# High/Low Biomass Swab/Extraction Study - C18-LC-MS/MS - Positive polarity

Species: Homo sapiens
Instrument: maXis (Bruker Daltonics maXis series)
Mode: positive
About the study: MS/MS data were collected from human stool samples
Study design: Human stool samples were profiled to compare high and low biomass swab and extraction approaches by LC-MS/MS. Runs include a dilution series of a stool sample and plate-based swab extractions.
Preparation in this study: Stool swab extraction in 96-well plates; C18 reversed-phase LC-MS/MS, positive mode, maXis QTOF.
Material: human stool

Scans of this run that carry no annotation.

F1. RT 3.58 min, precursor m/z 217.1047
105.032 56
134.024 13
137.014 13
137.095 14
141.025 12
143.996 18
154.947 12
154.989 13
156.933 12
157.021 18
158.083 13
160.062 20
160.989 15
162.139 17
164.972 15
167.973 15
174.950 15
174.997 15
178.999 9
180.016 12
184.118 19
186.039 12
186.096 19
191.008 16
193.024 21
194.025 14
195.015 19
195.050 17
197.010 21
198.022 13
204.052 39
204.996 20
215.024 12
217.105 100

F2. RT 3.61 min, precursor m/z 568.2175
153.055 35
163.080 27
166.084 31
172.099 76
178.112 22
184.069 30
188.101 26
197.111 24
199.050 26
207.045 30
229.081 22
251.130 22
261.104 26
267.052 22
268.099 30
277.070 24
324.153 26
330.147 26
337.107 100
338.109 26
338.123 45
340.083 25
356.058 27
365.137 32
366.151 31
390.305 22
391.118 25
413.714 24
435.221 31
447.143 23
447.438 24
478.769 35
497.015 26
497.108 23
535.014 23
566.406 25

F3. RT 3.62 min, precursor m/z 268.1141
81.074 45
111.044 39
112.117 38
125.097 38
138.922 11
171.121 27
172.095 36
176.127 33
180.959 13
185.056 45
186.115 100
197.008 26
197.075 25
198.036 27
203.958 36
208.917 37
209.066 20
210.195 36
227.000 39
231.071 23
233.158 31
233.222 27
235.141 49
244.016 31
245.036 23
247.080 44
249.150 30
252.120 32
253.223 33
265.084 35
268.116 71

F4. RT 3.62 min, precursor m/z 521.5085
85.101 44
149.060 42
198.039 61
247.097 45
248.058 47
276.908 41
278.883 42
282.133 48
286.057 42
288.973 48
319.936 48
327.069 57
334.191 45
335.250 43
337.109 83
365.160 41
387.200 47
395.483 59
398.660 57
399.152 73
429.059 46
433.178 50
451.416 44
454.149 59
474.130 42
481.252 49
481.326 55
483.291 55
483.833 42
489.482 59
498.494 64
500.558 41
503.324 42
507.494 100
507.656 60
513.681 62

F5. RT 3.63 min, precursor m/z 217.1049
105.034 35
106.040 24
113.962 18
144.101 20
144.998 12
158.079 16
160.992 16
162.099 18
176.930 19
178.995 17
185.080 23
186.093 10
190.005 11
193.010 17
193.059 20
193.967 13
194.948 20
197.018 18
199.143 12
201.061 22
201.142 11
204.049 58
206.861 6
211.011 17
215.020 17
217.105 100

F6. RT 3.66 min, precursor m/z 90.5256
79.020 45
79.522 20
80.036 23
86.395 11
88.023 100
88.526 27

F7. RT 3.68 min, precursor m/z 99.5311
79.018 100
82.013 54
87.002 47
88.024 96
89.037 35
97.029 93
97.994 34

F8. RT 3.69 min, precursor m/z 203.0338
84.958 30
87.045 47
88.987 51
105.041 28
105.079 12
130.087 60
135.033 48
143.029 42
143.994 64
145.829 9
162.006 100
162.093 37
162.998 43
163.022 25
168.992 35
171.037 52
171.993 50
172.066 43
177.007 55
178.993 38
180.018 38
180.989 36
181.010 42
183.927 60
184.096 62
185.015 26
188.121 49
191.196 44
195.051 38
197.010 38

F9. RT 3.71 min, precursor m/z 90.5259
79.018 100
80.100 15
87.004 24
88.023 50
88.073 12

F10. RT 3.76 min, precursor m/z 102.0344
79.017 89
82.069 16
88.023 100
88.115 4
90.957 4
91.025 15
92.070 6
97.007 18
97.029 14
100.033 23
100.080 6

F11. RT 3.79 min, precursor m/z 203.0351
97.989 40
105.029 44
116.975 58
123.040 32
128.023 39
134.978 35
135.010 64
139.044 59
140.911 50
144.001 63
148.987 41
160.969 36
162.007 100
163.125 56
164.959 59
168.915 42
171.009 69
180.023 49
180.884 27
181.010 46
181.040 43
184.218 18
185.919 48
187.062 32
191.092 68
192.058 17

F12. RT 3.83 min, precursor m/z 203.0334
84.958 33
97.994 32
101.057 25
107.082 15
109.108 13
123.124 23
123.999 25
127.017 23
130.088 27
131.969 23
134.010 14
141.046 27
144.000 100
144.988 19
145.105 14
162.007 33
163.011 25
168.027 6
178.997 20
179.995 36
180.023 41
183.065 23
185.104 2
186.123 7
190.093 25
192.138 27
197.010 18
200.094 27

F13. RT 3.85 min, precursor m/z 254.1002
87.047 34
93.071 39
97.988 25
139.109 35
157.028 7
157.118 18
172.097 100
181.144 32
185.984 34
191.989 32
192.129 70
194.088 38
195.001 21
195.103 30
196.040 28
197.005 26
200.126 41
212.017 30
212.959 27
213.017 23
214.969 14
214.998 17
215.033 24
219.116 26
219.137 33
229.972 25
233.142 34
234.154 8
239.155 34
241.915 48
247.078 19
254.104 63

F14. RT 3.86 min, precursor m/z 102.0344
79.019 54
79.073 2
79.897 4
84.930 11
84.957 16
88.023 100
88.068 3
89.024 8
89.107 3
91.027 9
92.028 7
96.929 5
97.028 30
97.111 4
100.031 7
102.035 6

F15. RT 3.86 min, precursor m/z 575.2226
93.901 19
105.035 21
105.108 24
130.092 19
141.069 18
188.913 18
227.869 19
233.112 21
257.072 19
261.112 41
275.118 18
287.080 25
289.947 24
296.371 25
298.171 22
317.139 28
337.104 48
338.104 40
338.329 24
350.058 27
357.090 18
365.138 100
366.139 19
387.665 21
412.130 28
417.471 21
440.003 22
451.074 21
456.928 19
462.996 26
481.517 21
492.230 19
502.958 21
509.916 21
512.284 21
522.487 29

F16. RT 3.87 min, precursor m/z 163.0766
76.929 19
105.034 37
109.104 12
110.038 15
110.941 9
110.975 13
117.000 15
119.048 18
120.973 15
123.970 11
127.053 18
127.098 15
128.047 13
137.053 38
139.053 18
139.983 38
140.063 29
141.018 19
141.067 16
143.997 13
144.998 15
147.986 18
149.067 20
149.976 20
151.065 46
160.072 15
163.074 100

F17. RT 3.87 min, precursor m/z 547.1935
115.955 12
185.137 13
196.082 17
197.019 12
233.079 24
234.088 12
235.062 11
240.119 15
241.075 14
272.962 17
337.105 100
337.160 15
338.107 44
338.165 12
339.107 14
362.025 11
365.176 13
366.088 11
393.209 14
407.144 11
424.471 14
432.103 12
437.488 14
438.766 14
457.111 11
477.234 20
482.068 12
491.058 11
500.309 14
505.155 11
506.156 12
507.181 13
515.566 12
524.511 14
527.005 12
539.502 13

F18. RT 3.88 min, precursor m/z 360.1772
105.031 37
127.075 21
154.870 25
163.075 100
164.076 22
181.053 25
194.995 30
202.114 27
217.049 26
220.957 23
224.902 20
232.000 22
239.946 26
247.082 24
259.939 25
261.030 28
273.077 21
280.117 18
283.976 21
289.099 16
292.135 19
294.867 19
295.198 17
318.054 24
319.111 19
319.203 16
321.042 26
327.980 21
330.104 22
332.213 18
339.149 16
341.169 24
341.224 16
344.158 21
350.937 20
357.665 26

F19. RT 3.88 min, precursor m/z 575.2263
95.090 29
198.095 23
233.087 22
240.914 27
261.108 38
306.920 21
312.037 22
315.052 20
333.091 18
336.324 19
337.108 42
338.116 31
342.890 29
347.100 27
349.363 26
360.121 18
365.133 100
367.143 23
373.071 24
383.002 24
385.078 23
402.153 28
409.056 20
413.039 24
420.984 21
435.528 24
467.568 19
490.164 29
510.441 19
524.498 18
526.407 18
530.086 18
545.030 24
554.034 22
555.055 18
566.974 22

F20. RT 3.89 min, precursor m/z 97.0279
84.962 78
87.500 100

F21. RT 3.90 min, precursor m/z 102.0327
79.017 100
85.029 42
85.044 67
88.024 91
91.024 90
97.030 97
99.028 31

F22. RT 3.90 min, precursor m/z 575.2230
186.185 23
197.010 25
229.141 29
233.078 29
234.085 19
246.126 21
261.107 29
271.093 25
291.049 20
302.965 33
327.091 19
328.805 25
332.793 20
337.107 53
337.200 23
338.105 25
360.967 22
363.157 20
365.138 100
366.146 31
380.256 30
381.090 28
407.056 19
416.065 23
417.991 23
419.333 19
422.053 22
436.109 27
437.884 21
456.512 27
457.989 19
477.004 22
478.999 21
494.058 32
501.243 33
513.190 31

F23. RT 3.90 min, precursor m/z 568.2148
93.065 22
115.090 31
156.172 32
158.124 20
218.099 28
221.898 26
239.109 22
241.109 22
250.060 22
255.098 21
274.126 20
276.035 35
293.108 24
337.107 100
339.121 25
343.074 19
362.010 25
363.089 20
369.012 24
377.242 21
381.008 20
382.267 26
389.056 26
389.955 20
409.358 29
413.208 24
431.095 21
449.176 22
456.211 23
482.089 20
483.251 24
494.549 21
507.060 20
518.016 23
532.189 20
534.641 24

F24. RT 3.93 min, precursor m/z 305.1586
97.989 50
105.041 46
121.015 45
124.090 51
133.031 55
137.002 32
145.012 28
152.021 27
157.028 42
157.108 39
159.103 28
177.020 28
182.025 39
188.015 26
188.943 33
205.010 38
211.008 35
213.070 28
213.102 26
218.799 52
220.077 32
221.048 45
223.030 33
225.060 31
247.063 38
247.097 35
249.045 31
258.036 41
261.149 31
263.048 38
281.052 34
281.693 49
283.086 61
303.087 42
303.170 29
305.159 100

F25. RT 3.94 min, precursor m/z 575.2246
144.990 33
172.962 27
179.036 29
219.093 29
233.077 51
234.085 27
261.017 35
261.096 33
265.145 30
291.032 37
321.349 30
337.107 66
338.107 30
358.026 31
361.057 30
365.133 100
366.147 50
374.070 35
377.914 36
402.141 31
405.309 29
407.044 29
437.692 30
442.514 28
459.994 29
483.984 39
488.119 36
497.933 28
503.057 28
504.614 32
505.065 28
511.129 26
536.021 27
555.303 28
555.687 42
572.654 33

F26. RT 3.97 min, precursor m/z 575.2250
161.000 32
211.063 26
215.870 22
233.076 42
249.952 31
251.019 34
261.115 49
267.049 25
285.073 27
295.079 29
303.180 23
329.043 28
336.930 23
337.107 78
338.095 24
354.132 28
356.121 41
359.295 22
365.136 100
365.278 26
366.138 50
367.763 24
399.074 25
403.066 34
405.100 36
420.009 32
421.943 36
450.183 24
464.049 23
504.663 36
516.008 29
526.649 24
527.356 29
531.308 30
533.469 30
572.316 24

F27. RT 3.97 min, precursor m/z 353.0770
183.084 57
187.111 60
193.092 73
198.013 77
215.056 71
217.014 69
219.066 81
235.028 73
247.088 76
263.129 51
266.065 84
275.048 83
281.049 74
285.069 99
295.003 80
295.034 89
296.070 74
296.131 64
299.081 100
301.141 74
313.059 94
313.168 61
314.140 84
314.200 74
316.092 51
320.319 57
324.955 79
325.826 79
326.386 73
330.051 63
331.224 80
333.054 86
334.129 73
347.248 57
351.219 60
351.253 66

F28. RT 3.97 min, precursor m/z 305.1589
105.034 34
106.066 41
116.985 24
138.065 36
159.017 45
172.183 13
176.935 38
180.012 27
180.102 35
195.039 35
198.013 40
200.106 48
202.096 48
204.014 52
215.021 24
220.065 36
221.078 23
229.071 42
230.237 6
231.089 16
238.071 31
238.998 21
243.128 17
252.173 36
252.827 40
261.136 39
265.041 31
265.078 87
276.065 40
281.053 34
282.765 6
283.096 23
283.933 35
289.135 27
291.001 36
305.163 100

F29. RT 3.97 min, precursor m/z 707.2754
139.008 43
167.952 41
209.043 41
213.209 35
253.036 34
258.997 41
331.214 33
336.076 34
337.116 33
365.046 39
365.138 100
365.183 41
366.132 41
377.172 48
378.884 39
388.997 35
390.041 35
391.004 40
394.376 46
407.052 47
408.072 37
431.111 36
435.075 40
463.047 41
510.167 34
518.038 36
519.491 32
538.223 41
564.632 33
589.741 41
603.367 33
610.316 41
628.465 37
632.969 33
635.062 44
695.549 45

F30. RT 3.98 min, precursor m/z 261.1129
83.046 23
97.095 50
101.950 43
105.030 100
115.039 33
125.104 40
130.991 50
143.001 50
143.020 44
143.186 54
143.963 33
143.999 44
146.096 36
162.000 92
162.975 45
163.001 57
183.049 57
192.049 55
193.007 52
197.016 76
203.032 61
212.075 60
219.134 33
220.139 23
220.906 59
221.045 42
233.033 54
240.131 48
247.019 26
255.916 35
256.030 45
259.074 37
259.244 20

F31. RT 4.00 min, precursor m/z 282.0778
83.083 41
89.060 52
101.059 44
105.034 100
111.083 49
119.087 63
121.061 61
131.071 53
137.095 54
139.142 48
154.171 57
177.110 49
182.194 58
182.995 57
185.058 64
192.960 48
197.033 54
204.890 40
204.992 44
219.049 47
237.084 39
238.007 54
239.029 62
247.247 72
254.087 66
255.086 49
257.014 57
260.029 57
264.126 50
264.951 42
265.132 48
265.164 72
265.258 76
266.256 82
267.049 43
277.070 46

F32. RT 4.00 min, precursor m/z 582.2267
184.072 34
241.145 36
265.142 31
267.139 31
267.158 100
282.918 39
283.055 39
313.197 27
323.094 32
337.109 66
339.980 36
342.029 27
366.990 34
372.906 42
383.005 32
386.343 36
386.902 42
391.086 31
417.081 52
427.515 34
429.215 33
431.929 39
443.020 30
446.932 27
471.086 31
474.454 29
477.986 29
487.175 34
506.057 31
510.005 37
520.797 29
539.506 33
551.243 31
555.115 27
558.540 35
561.551 29

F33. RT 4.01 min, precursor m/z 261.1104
84.958 31
101.073 44
143.997 39
148.127 56
160.987 42
162.004 100
167.103 48
176.074 35
178.946 35
178.991 38
179.039 47
179.071 43
183.108 39
191.150 43
192.877 61
192.999 46
197.125 34
200.072 57
201.106 59
203.042 34
206.984 60
213.113 57
214.922 36
217.075 64
221.063 59
221.084 33
223.758 44
227.048 44
229.080 59
230.150 66
233.112 48
234.003 39
235.090 42
239.131 60
240.168 39
245.076 44

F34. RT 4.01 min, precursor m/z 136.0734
88.022 27
94.065 26
109.100 23
115.968 20
125.035 24
126.046 36
130.021 20
136.076 100

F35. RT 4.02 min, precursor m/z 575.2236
139.037 22
150.071 28
167.031 24
220.992 28
233.073 22
239.054 21
249.092 21
260.973 40
261.062 22
261.110 39
295.096 28
296.912 25
304.109 22
324.096 21
336.368 21
337.102 100
338.101 21
341.338 20
342.254 21
347.085 31
365.134 86
366.145 57
366.221 21
379.121 28
399.391 34
403.039 21
419.195 22
459.060 21
470.923 27
500.114 26
503.177 25
509.961 23
513.184 25
519.216 22
540.029 24
550.166 25

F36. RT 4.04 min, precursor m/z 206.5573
97.079 52
101.059 50
105.033 100
121.024 33
125.990 33
130.058 25
137.053 70
137.070 70
137.100 11
139.983 36
142.054 52
146.994 23
160.994 55
165.094 30
166.000 65
167.077 51
171.139 47
178.120 54
179.000 71
195.051 64
197.013 63
200.990 34
204.029 50
204.057 55

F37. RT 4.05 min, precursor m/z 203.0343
87.049 44
89.017 7
90.976 28
105.033 29
130.085 36
132.981 35
142.858 39
143.995 68
144.986 35
150.025 34
160.984 38
162.005 84
171.123 36
175.039 30
176.018 32
178.999 44
179.028 31
180.019 30
181.106 37
185.148 33
186.954 33
187.095 33
187.136 5
188.073 37
191.059 39
191.106 38
196.988 33
199.039 34
200.095 61
201.100 100

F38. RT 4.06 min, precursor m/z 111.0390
79.018 48
87.996 25
88.023 100
93.015 35
96.011 33
97.029 72
97.050 25
97.119 12
99.011 24
100.034 32
109.037 39
109.122 14

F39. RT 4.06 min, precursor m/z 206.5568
81.031 15
100.993 25
105.035 87
106.870 29
125.986 26
142.065 28
144.001 18
153.006 32
160.997 28
162.007 28
165.007 25
167.013 25
167.044 21
169.000 24
178.996 18
187.920 22
188.034 18
195.047 100
197.010 15
203.022 23
203.062 15

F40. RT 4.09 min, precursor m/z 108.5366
79.017 100
87.002 55
95.030 77
97.031 61
